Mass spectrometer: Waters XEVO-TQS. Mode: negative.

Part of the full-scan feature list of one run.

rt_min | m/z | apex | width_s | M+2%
1.19 | 120.674 | 1.3e6 | 40 | -
1.19 | 576.020 | 1.1e6 | 18 | -
1.23 | 120.866 | 1.6e6 | 61 | -
1.23 | 293.273 | 1.4e6 | 32 | -
1.23 | 136.616 | 1.1e6 | 16 | -
1.27 | 121.250 | 1.6e6 | 47 | -
1.27 | 241.034 | 1.5e6 | 21 | -
1.27 | 200.894 | 1.5e6 | 26 | -
1.27 | 168.691 | 1.3e6 | 16 | -
1.27 | 253.005 | 1.2e6 | 16 | -
1.32 | 284.438 | 1.6e6 | 21 | -
1.32 | 170.484 | 1.5e6 | 18 | -
1.36 | 159.216 | 1.3e6 | 50 | -
1.41 | 232.967 | 1.7e6 | 26 | -
1.41 | 256.462 | 1.6e6 | 24 | -
1.41 | 134.823 | 1.5e6 | 16 | -
1.41 | 125.668 | 1.4e6 | 26 | -
1.41 | 232.839 | 1.3e6 | 29 | -
1.45 | 248.972 | 1.4e6 | 37 | -
1.45 | 284.502 | 1.2e6 | 24 | -
1.45 | 240.906 | 1.1e6 | 18 | -
1.49 | 171.188 | 1.4e6 | 29 | -
1.49 | 267.154 | 1.4e6 | 50 | -
1.49 | 269.138 | 1.3e6 | 37 | -
1.49 | 119.137 | 1.2e6 | 40 | -
1.49 | 479.619 | 1.1e6 | 18 | -
1.49 | 171.124 | 1.1e6 | 18 | -
1.54 | 89.046 | 1.7e6 | 29 | -
1.54 | 116.448 | 1.4e6 | 29 | -
1.54 | 174.901 | 1.1e6 | 21 | -
1.58 | 157.167 | 1.6e6 | 37 | -
1.58 | 632.540 | 1.6e6 | 58 | -
1.58 | 126.116 | 1.4e6 | 47 | -
1.58 | 123.619 | 1.3e6 | 29 | -
1.58 | 165.362 | 1.2e6 | 40 | -
1.58 | 119.201 | 1.1e6 | 40 | -
1.63 | 140.457 | 1.6e6 | 34 | -
1.63 | 62.347 | 1.4e6 | 29 | -
1.63 | 268.690 | 1.2e6 | 45 | -
1.63 | 292.953 | 8.6e5 | 26 | -
